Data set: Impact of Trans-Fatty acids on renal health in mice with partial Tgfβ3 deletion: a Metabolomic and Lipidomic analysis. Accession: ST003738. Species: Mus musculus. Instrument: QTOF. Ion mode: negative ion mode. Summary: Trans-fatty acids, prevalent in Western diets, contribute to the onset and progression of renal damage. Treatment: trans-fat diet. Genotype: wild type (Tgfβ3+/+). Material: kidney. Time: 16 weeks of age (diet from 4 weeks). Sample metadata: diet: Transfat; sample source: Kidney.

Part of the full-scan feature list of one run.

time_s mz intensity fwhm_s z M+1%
1545 225.915 1.1e3 44 - -
1545 246.936 1.0e3 43 - -
1546 178.911 1.3e3 97 - -
1546 216.871 1.0e3 37 - -
1547 371.901 1.0e3 27 - -
1547 560.977 1.0e3 17 - -
1547 88.934 1.0e3 32 - -
1548 181.992 1.4e3 193 - -
1548 416.847 1.1e3 41 - -
1548 459.001 9.5e2 17 - -
1549 328.955 1.3e3 10 - -
1549 344.863 1.3e3 83 - -
1549 295.989 1.0e3 9 - -
1550 339.875 1.5e3 323 - -
1550 254.933 1.3e3 22 - -
1550 375.950 1.1e3 9 - -
1550 178.992 1.1e3 102 - -
1550 376.927 1.0e3 87 - -
1551 828.093 9.8e2 9 - -
1552 236.928 1.4e3 162 - -
1552 418.847 1.2e3 18 - -
1552 824.945 1.1e3 234 - -
1552 308.906 1.1e3 98 - -
1552 351.905 9.4e2 62 - -
1553 276.897 1.2e3 45 - -
1554 662.962 1.3e3 147 - -
1554 113.941 1.1e3 16 - -
1554 340.204 9.5e2 72 - -
1554 293.878 9.5e2 15 - -
1555 666.837 1.1e3 41 - -
1555 217.952 1.0e3 25 - -
1555 591.768 9.6e2 24 - -
1556 426.969 1.9e3 498 - -
1556 440.886 1.6e3 591 - -
1556 520.908 9.6e2 57 - -
1557 236.948 1.0e3 6 - -
1558 404.855 1.2e3 37 - -
1558 233.938 1.2e3 22 - -
1558 250.145 1.0e3 17 - -
1559 776.959 1.2e3 269 - -
